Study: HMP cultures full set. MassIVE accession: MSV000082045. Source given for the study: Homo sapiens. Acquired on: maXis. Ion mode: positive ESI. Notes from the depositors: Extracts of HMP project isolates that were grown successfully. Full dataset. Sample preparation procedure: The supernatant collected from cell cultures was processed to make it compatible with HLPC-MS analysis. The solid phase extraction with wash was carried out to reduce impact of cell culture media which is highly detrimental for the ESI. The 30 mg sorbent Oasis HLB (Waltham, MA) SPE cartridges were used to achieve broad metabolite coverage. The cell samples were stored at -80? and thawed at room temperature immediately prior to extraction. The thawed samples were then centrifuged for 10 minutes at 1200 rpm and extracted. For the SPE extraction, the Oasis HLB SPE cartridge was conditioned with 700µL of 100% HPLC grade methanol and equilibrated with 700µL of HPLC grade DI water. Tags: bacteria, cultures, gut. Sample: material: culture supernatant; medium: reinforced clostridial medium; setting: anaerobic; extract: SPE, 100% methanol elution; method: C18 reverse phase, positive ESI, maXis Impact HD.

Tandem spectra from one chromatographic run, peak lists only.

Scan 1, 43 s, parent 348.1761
peak | m/z | интенсивность
1 | 84.0417 | 22
2 | 86.0975 | 50
3 | 88.0270 | 15
4 | 110.0723 | 100
5 | 113.0683 | 21
6 | 114.0644 | 29
7 | 120.0814 | 31
8 | 123.0969 | 19
9 | 125.1112 | 15
10 | 128.0729 | 15
11 | 129.1009 | 15
12 | 130.0513 | 26
13 | 142.1464 | 19
14 | 147.0763 | 64
15 | 181.0882 | 16
16 | 185.1639 | 17
17 | 204.1305 | 16
18 | 207.0856 | 22
19 | 212.1099 | 14
20 | 215.0508 | 15
21 | 227.1048 | 20
22 | 242.8075 | 15
23 | 244.1295 | 75
24 | 281.1198 | 16
25 | 316.1701 | 23
26 | 321.1371 | 28
27 | 339.1446 | 25
28 | 346.1778 | 57

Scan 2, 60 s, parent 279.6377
peak | m/z | интенсивность
1 | 86.0795 | 10
2 | 91.0521 | 40
3 | 110.0700 | 36
4 | 114.0952 | 9
5 | 115.0891 | 19
6 | 119.0487 | 10
7 | 120.0803 | 66
8 | 121.0865 | 18
9 | 123.0413 | 12
10 | 129.0990 | 13
11 | 136.0752 | 100
12 | 137.0793 | 15
13 | 146.0602 | 12
14 | 164.0529 | 11
15 | 165.0554 | 13
16 | 166.0878 | 33
17 | 167.0789 | 12
18 | 182.0844 | 22
19 | 189.0935 | 14
20 | 193.1326 | 11
21 | 197.1035 | 53
22 | 207.1019 | 9
23 | 214.1268 | 36
24 | 215.1325 | 11
25 | 233.1366 | 12
26 | 235.1071 | 58
27 | 256.1363 | 11
28 | 264.0852 | 11

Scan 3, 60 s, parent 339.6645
peak | m/z | интенсивность
1 | 84.0422 | 7
2 | 86.0606 | 37
3 | 102.0531 | 6
4 | 110.0709 | 7
5 | 112.0869 | 12
6 | 120.0797 | 100
7 | 121.0918 | 7
8 | 127.0858 | 5
9 | 143.0797 | 8
10 | 157.0979 | 8
11 | 171.1109 | 9
12 | 175.1180 | 8
13 | 177.1021 | 60
14 | 178.1044 | 8
15 | 205.0868 | 5
16 | 215.0021 | 5
17 | 225.7988 | 5
18 | 227.1082 | 5
19 | 238.1195 | 24
20 | 239.1029 | 8
21 | 242.1187 | 5
22 | 244.1262 | 8
23 | 293.1501 | 5
24 | 302.1162 | 5
25 | 304.1329 | 5
26 | 308.1372 | 5
27 | 317.1700 | 5
28 | 319.1761 | 5

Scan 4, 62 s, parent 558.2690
peak | m/z | интенсивность
1 | 127.0864 | 17
2 | 136.0766 | 42
3 | 138.0565 | 12
4 | 140.0010 | 12
5 | 152.0585 | 16
6 | 171.0725 | 23
7 | 197.0936 | 14
8 | 224.1062 | 12
9 | 284.1569 | 11
10 | 321.0853 | 10
11 | 332.1654 | 14
12 | 338.0151 | 11
13 | 373.2090 | 29
14 | 374.2247 | 13
15 | 395.2146 | 16
16 | 414.4847 | 16
17 | 429.2425 | 12
18 | 430.2308 | 11
19 | 442.2466 | 12
20 | 450.5370 | 11
21 | 457.2249 | 13
22 | 470.2372 | 21
23 | 470.2906 | 11
24 | 496.8925 | 10
25 | 502.2077 | 11
26 | 555.2596 | 16
27 | 555.5182 | 14
28 | 558.2723 | 100

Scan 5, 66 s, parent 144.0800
peak | m/z | интенсивность
1 | 85.0245 | 7
2 | 86.0582 | 5
3 | 86.0989 | 8
4 | 100.0783 | 9
5 | 103.0555 | 5
6 | 115.0492 | 7
7 | 117.0707 | 9
8 | 120.0225 | 5
9 | 121.0237 | 6
10 | 122.0174 | 5
11 | 131.0516 | 8
12 | 142.0620 | 7
13 | 144.0824 | 100

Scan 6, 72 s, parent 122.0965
peak | m/z | интенсивность
1 | 78.0339 | 7
2 | 79.0529 | 6
3 | 103.0547 | 10
4 | 104.0008 | 5
5 | 105.0690 | 100
6 | 109.9500 | 8
7 | 122.0977 | 70

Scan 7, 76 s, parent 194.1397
peak | m/z | интенсивность
1 | 81.0558 | 20
2 | 82.0532 | 14
3 | 84.0781 | 59
4 | 86.0950 | 70
5 | 110.0437 | 34
6 | 110.9757 | 25
7 | 112.0886 | 33
8 | 115.0894 | 23
9 | 130.0987 | 43
10 | 132.1086 | 18
11 | 136.0565 | 19
12 | 139.0884 | 27
13 | 147.0928 | 23
14 | 152.9332 | 22
15 | 158.0994 | 31
16 | 169.9576 | 16
17 | 175.0963 | 20
18 | 175.1203 | 100
19 | 176.1134 | 24
20 | 194.1358 | 98

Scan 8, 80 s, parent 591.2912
peak | m/z | интенсивность
1 | 86.0965 | 16
2 | 87.0989 | 11
3 | 110.0704 | 35
4 | 128.0834 | 11
5 | 129.0975 | 11
6 | 157.1084 | 16
7 | 178.1339 | 32
8 | 179.0768 | 14
9 | 185.0016 | 12
10 | 205.0603 | 12
11 | 223.1004 | 13
12 | 223.1505 | 12
13 | 234.1413 | 12
14 | 251.1517 | 47
15 | 261.0555 | 11
16 | 323.8016 | 14
17 | 332.1480 | 54
18 | 333.7143 | 14
19 | 361.1931 | 11
20 | 366.0775 | 12
21 | 374.1727 | 11
22 | 377.7279 | 13
23 | 383.1214 | 12
24 | 433.2447 | 16
25 | 454.1957 | 14
26 | 491.1943 | 14
27 | 517.7592 | 15
28 | 591.2982 | 100

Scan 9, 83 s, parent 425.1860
peak | m/z | интенсивность
1 | 86.0568 | 12
2 | 110.0742 | 17
3 | 119.0486 | 8
4 | 120.0746 | 11
5 | 144.0814 | 10
6 | 153.0524 | 9
7 | 165.0808 | 13
8 | 179.0865 | 9
9 | 182.0957 | 15
10 | 183.0700 | 10
11 | 189.0751 | 10
12 | 189.1095 | 9
13 | 190.0618 | 50
14 | 193.0817 | 8
15 | 202.0794 | 8
16 | 205.1111 | 10
17 | 217.0878 | 10
18 | 235.0823 | 16
19 | 237.1321 | 8
20 | 247.1618 | 11
21 | 292.1096 | 12
22 | 338.1674 | 9
23 | 344.1626 | 11
24 | 351.6726 | 8
25 | 375.0858 | 9
26 | 386.2250 | 9
27 | 410.0694 | 8
28 | 425.1876 | 100

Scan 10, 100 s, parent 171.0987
peak | m/z | интенсивность
1 | 80.0536 | 5
2 | 84.9608 | 11
3 | 88.9503 | 5
4 | 102.0246 | 5
5 | 110.9766 | 4
6 | 114.0941 | 7
7 | 115.0555 | 10
8 | 125.9864 | 3
9 | 126.0956 | 7
10 | 127.0468 | 4
11 | 128.9512 | 5
12 | 128.9852 | 8
13 | 130.0081 | 6
14 | 130.0639 | 4
15 | 148.0087 | 6
16 | 150.0087 | 3
17 | 154.1122 | 4
18 | 169.0766 | 6
19 | 171.0997 | 100

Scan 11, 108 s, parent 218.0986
peak | m/z | интенсивность
1 | 84.9610 | 12
2 | 97.0640 | 33
3 | 102.9692 | 21
4 | 104.0313 | 27
5 | 105.0914 | 10
6 | 110.9765 | 21
7 | 113.0348 | 58
8 | 113.0631 | 12
9 | 115.0717 | 12
10 | 122.0437 | 18
11 | 124.9877 | 16
12 | 128.9846 | 15
13 | 139.0736 | 9
14 | 143.0357 | 22
15 | 143.0543 | 10
16 | 148.0328 | 8
17 | 153.0220 | 19
18 | 161.0653 | 100
19 | 170.0726 | 52
20 | 171.0349 | 64
21 | 174.9906 | 10
22 | 177.0507 | 10
23 | 181.0105 | 12
24 | 189.0439 | 29
25 | 194.9379 | 10
26 | 196.0920 | 9
27 | 207.0552 | 19
28 | 214.0885 | 9

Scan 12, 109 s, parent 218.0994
peak | m/z | интенсивность
1 | 84.9611 | 22
2 | 87.0790 | 9
3 | 95.0268 | 16
4 | 97.0548 | 8
5 | 104.0310 | 8
6 | 110.9719 | 12
7 | 113.0374 | 31
8 | 114.0462 | 11
9 | 115.0774 | 12
10 | 122.0412 | 8
11 | 124.9921 | 13
12 | 128.9830 | 13
13 | 130.0665 | 15
14 | 139.0701 | 9
15 | 142.9997 | 16
16 | 143.0520 | 12
17 | 144.0829 | 6
18 | 145.0154 | 7
19 | 152.0561 | 14
20 | 153.0244 | 21
21 | 161.0635 | 100
22 | 170.0709 | 17
23 | 171.0286 | 17
24 | 174.0933 | 8
25 | 189.0416 | 16
26 | 191.0423 | 7
27 | 207.0519 | 23
28 | 211.1038 | 8

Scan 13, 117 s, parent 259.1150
peak | m/z | интенсивность
1 | 84.0807 | 4
2 | 87.1008 | 7
3 | 95.0421 | 5
4 | 120.0737 | 5
5 | 123.0816 | 6
6 | 129.1026 | 4
7 | 139.0491 | 6
8 | 145.1223 | 4
9 | 146.0695 | 6
10 | 147.0561 | 4
11 | 153.9548 | 5
12 | 158.0999 | 5
13 | 159.0853 | 7
14 | 175.0915 | 5
15 | 186.9891 | 3
16 | 193.0961 | 4
17 | 198.0884 | 6
18 | 201.1236 | 7
19 | 216.1115 | 5
20 | 218.9612 | 5
21 | 245.1328 | 5
22 | 250.1395 | 6
23 | 252.0540 | 3
24 | 259.1141 | 100

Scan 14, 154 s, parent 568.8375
peak | m/z | интенсивность
1 | 84.0807 | 5
2 | 86.0966 | 10
3 | 115.0876 | 4
4 | 120.0795 | 3
5 | 129.1022 | 13
6 | 133.0609 | 3
7 | 183.1497 | 4
8 | 197.1289 | 3
9 | 198.1243 | 6
10 | 213.0891 | 8
11 | 226.1194 | 19
12 | 230.1136 | 100
13 | 231.0999 | 15
14 | 339.2045 | 8
15 | 468.2462 | 5

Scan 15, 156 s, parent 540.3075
peak | m/z | интенсивность
1 | 86.0962 | 18
2 | 120.0802 | 4
3 | 129.1016 | 4
4 | 141.1018 | 8
5 | 155.1173 | 12
6 | 167.1169 | 5
7 | 183.1124 | 8
8 | 183.1484 | 9
9 | 195.1119 | 4
10 | 200.1394 | 69
11 | 201.1407 | 7
12 | 211.1440 | 8
13 | 215.1384 | 100
14 | 216.1410 | 11
15 | 228.1335 | 19
16 | 230.1128 | 3
17 | 294.1808 | 4
18 | 308.1970 | 7
19 | 312.1924 | 4
20 | 316.1863 | 7
21 | 325.1853 | 3
22 | 336.1544 | 8
23 | 391.2375 | 3
24 | 409.2421 | 7
25 | 417.7396 | 8
26 | 418.2399 | 5
27 | 519.2901 | 3
28 | 537.3001 | 6

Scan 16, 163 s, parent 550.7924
peak | m/z | интенсивность
1 | 116.0706 | 4
2 | 120.0799 | 4
3 | 127.0866 | 4
4 | 133.0599 | 4
5 | 136.0752 | 23
6 | 155.0813 | 14
7 | 183.1491 | 8
8 | 213.0869 | 7
9 | 217.1335 | 11
10 | 230.1136 | 100
11 | 231.1164 | 12
12 | 235.1443 | 16
13 | 245.1285 | 7
14 | 252.1331 | 4
15 | 263.1385 | 8
16 | 337.2224 | 12
17 | 360.1902 | 3
18 | 365.2183 | 18
19 | 366.2221 | 3
20 | 399.2022 | 3

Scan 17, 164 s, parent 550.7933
peak | m/z | интенсивность
1 | 86.0964 | 4
2 | 116.0709 | 4
3 | 120.0810 | 6
4 | 127.0866 | 5
5 | 133.0603 | 5
6 | 136.0758 | 29
7 | 155.0820 | 14
8 | 183.1503 | 9
9 | 213.0879 | 9
10 | 217.1343 | 11
11 | 230.1143 | 100
12 | 231.1156 | 10
13 | 235.1449 | 15
14 | 245.1287 | 8
15 | 252.1347 | 4
16 | 263.1392 | 9
17 | 337.2239 | 12
18 | 360.1925 | 4
19 | 365.2195 | 19
20 | 366.2218 | 3
21 | 399.2025 | 3

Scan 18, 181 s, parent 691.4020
peak | m/z | интенсивность
1 | 86.0958 | 30
2 | 87.1005 | 21
3 | 98.0593 | 20
4 | 101.0732 | 22
5 | 120.0792 | 39
6 | 126.0550 | 26
7 | 136.0751 | 23
8 | 183.1478 | 37
9 | 197.1314 | 22
10 | 211.1461 | 20
11 | 226.1173 | 19
12 | 227.1022 | 36
13 | 229.1519 | 36
14 | 245.1252 | 38
15 | 326.2065 | 32
16 | 342.1806 | 39
17 | 344.1798 | 72
18 | 345.1871 | 35
19 | 358.2119 | 20
20 | 409.2389 | 20
21 | 455.2673 | 35
22 | 456.2730 | 25
23 | 474.7783 | 22
24 | 523.8116 | 20
25 | 573.3439 | 42
26 | 583.3267 | 100
27 | 584.3262 | 23
28 | 688.3956 | 26

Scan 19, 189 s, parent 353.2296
peak | m/z | интенсивность
1 | 79.0514 | 7
2 | 86.0976 | 7
3 | 97.0633 | 7
4 | 142.0247 | 5
5 | 145.0644 | 5
6 | 165.9930 | 3
7 | 167.0603 | 5
8 | 180.9545 | 5
9 | 192.1133 | 6
10 | 199.0322 | 5
11 | 226.1073 | 5
12 | 234.1580 | 8
13 | 238.0944 | 3
14 | 241.0849 | 6
15 | 242.9892 | 5
16 | 252.1233 | 6
17 | 274.0913 | 5
18 | 286.0977 | 7
19 | 304.1114 | 6
20 | 306.1331 | 5
21 | 314.8725 | 12
22 | 329.0815 | 16
23 | 342.2025 | 7
24 | 348.2502 | 3
25 | 349.1632 | 6
26 | 351.1858 | 5
27 | 351.2100 | 5
28 | 353.2261 | 100

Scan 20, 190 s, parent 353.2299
peak | m/z | интенсивность
1 | 103.0942 | 7
2 | 120.0784 | 7
3 | 158.9959 | 10
4 | 165.0923 | 8
5 | 179.1667 | 8
6 | 183.0259 | 7
7 | 205.0520 | 5
8 | 207.0932 | 5
9 | 213.0873 | 10
10 | 216.1237 | 7
11 | 221.1349 | 9
12 | 222.9924 | 5
13 | 227.1469 | 6
14 | 237.1555 | 8
15 | 249.1371 | 5
16 | 257.0688 | 7
17 | 263.0733 | 6
18 | 267.1588 | 5
19 | 268.1485 | 5
20 | 280.1672 | 5
21 | 301.2218 | 11
22 | 305.1255 | 5
23 | 306.9948 | 5
24 | 311.1519 | 13
25 | 322.1136 | 5
26 | 347.1033 | 7
27 | 351.1880 | 5
28 | 353.2322 | 100

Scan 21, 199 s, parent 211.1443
peak | m/z | интенсивность
1 | 82.0666 | 8
2 | 86.0959 | 10
3 | 138.1241 | 11
4 | 165.1290 | 8
5 | 167.0804 | 7
6 | 169.0777 | 6
7 | 183.1513 | 8
8 | 185.0645 | 6
9 | 185.8255 | 3
10 | 211.1455 | 100

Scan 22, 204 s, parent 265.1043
peak | m/z | интенсивность
1 | 143.0281 | 5
2 | 171.9653 | 5
3 | 172.0794 | 10
4 | 174.0203 | 4
5 | 187.9697 | 5
6 | 193.0822 | 4
7 | 200.9840 | 5
8 | 201.2008 | 5
9 | 203.1627 | 7
10 | 205.0216 | 7
11 | 215.1234 | 4
12 | 221.0977 | 5
13 | 223.0640 | 4
14 | 224.1238 | 23
15 | 225.0521 | 12
16 | 233.1193 | 7
17 | 242.1340 | 7
18 | 242.9851 | 8
19 | 243.0533 | 5
20 | 243.1325 | 9
21 | 250.1332 | 6
22 | 254.1479 | 5
23 | 259.0515 | 8
24 | 265.1038 | 100

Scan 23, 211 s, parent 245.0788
peak | m/z | интенсивность
1 | 98.0588 | 17
2 | 111.0084 | 12
3 | 120.0819 | 10
4 | 138.1359 | 13
5 | 146.9752 | 17
6 | 161.9933 | 9
7 | 169.1355 | 11
8 | 172.1160 | 9
9 | 187.0746 | 8
10 | 189.0102 | 11
11 | 195.0433 | 13
12 | 211.0715 | 10
13 | 216.0291 | 10
14 | 216.0448 | 12
15 | 217.0432 | 10
16 | 220.9921 | 13
17 | 245.0809 | 100

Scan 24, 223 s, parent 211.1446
peak | m/z | интенсивность
1 | 81.0709 | 3
2 | 83.0853 | 5
3 | 86.0936 | 13
4 | 98.0574 | 12
5 | 100.0784 | 5
6 | 111.0818 | 3
7 | 125.9865 | 4
8 | 126.0792 | 2
9 | 127.1073 | 4
10 | 129.9338 | 3
11 | 131.0058 | 3
12 | 131.9355 | 5
13 | 138.1258 | 3
14 | 152.0825 | 5
15 | 155.1568 | 4
16 | 179.9887 | 4
17 | 183.1468 | 3
18 | 184.1418 | 3
19 | 193.0742 | 2
20 | 211.1456 | 100

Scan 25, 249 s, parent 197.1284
peak | m/z | интенсивность
1 | 98.0616 | 10
2 | 100.0312 | 4
3 | 100.0790 | 5
4 | 111.0798 | 8
5 | 113.0718 | 6
6 | 115.9561 | 5
7 | 118.0771 | 8
8 | 124.1125 | 3
9 | 136.1158 | 5
10 | 138.0474 | 6
11 | 141.1378 | 13
12 | 150.0901 | 7
13 | 169.1265 | 4
14 | 197.1296 | 100

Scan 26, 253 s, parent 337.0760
peak | m/z | интенсивность
1 | 126.0051 | 5
2 | 128.9840 | 10
3 | 149.1301 | 7
4 | 155.0395 | 9
5 | 177.0115 | 10
6 | 189.0961 | 13
7 | 223.0801 | 17
8 | 230.8446 | 14
9 | 233.9333 | 10
10 | 255.0384 | 11
11 | 267.0130 | 9
12 | 273.0744 | 8
13 | 276.0581 | 7
14 | 283.0441 | 11
15 | 285.1081 | 7
16 | 289.1067 | 12
17 | 295.1116 | 9
18 | 295.9694 | 12
19 | 297.0441 | 17
20 | 297.1259 | 11
21 | 300.0699 | 8
22 | 313.0558 | 6
23 | 313.1192 | 10
24 | 317.0497 | 6
25 | 333.1255 | 9
26 | 337.0803 | 100

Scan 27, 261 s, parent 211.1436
peak | m/z | интенсивность
1 | 85.0292 | 5
2 | 86.0975 | 4
3 | 114.0947 | 11
4 | 131.9296 | 5
5 | 138.1286 | 9
6 | 154.0762 | 9
7 | 169.0943 | 5
8 | 183.1513 | 8
9 | 186.9846 | 6
10 | 192.0547 | 5
11 | 192.1016 | 12
12 | 193.1295 | 3
13 | 206.0275 | 6
14 | 211.1471 | 100

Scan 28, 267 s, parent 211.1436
peak | m/z | интенсивность
1 | 86.0974 | 12
2 | 95.0830 | 2
3 | 120.0761 | 2
4 | 136.9266 | 3
5 | 151.0618 | 3
6 | 155.0098 | 4
7 | 165.1365 | 4
8 | 166.0163 | 3
9 | 168.0668 | 3
10 | 173.0697 | 4
11 | 183.1429 | 3
12 | 211.1457 | 100

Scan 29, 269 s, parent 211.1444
peak | m/z | интенсивность
1 | 84.9608 | 5
2 | 86.0941 | 16
3 | 86.8987 | 2
4 | 90.8986 | 4
5 | 98.0560 | 4
6 | 114.0903 | 3
7 | 127.0879 | 7
8 | 131.9258 | 6
9 | 135.0798 | 5
10 | 142.0424 | 5
11 | 150.0945 | 4
12 | 154.0646 | 7
13 | 171.1168 | 4
14 | 182.7995 | 3
15 | 183.1526 | 22
16 | 184.9737 | 4
17 | 211.1454 | 100

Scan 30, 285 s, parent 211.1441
peak | m/z | интенсивность
1 | 84.9575 | 13
2 | 86.0975 | 35
3 | 98.0618 | 17
4 | 109.0984 | 9
5 | 114.0887 | 6
6 | 132.9712 | 6
7 | 138.1291 | 6
8 | 150.9316 | 3
9 | 159.0089 | 6
10 | 166.1222 | 7
11 | 183.1513 | 12
12 | 191.1398 | 7
13 | 193.0717 | 3
14 | 193.1365 | 4
15 | 194.1243 | 4
16 | 211.1456 | 100
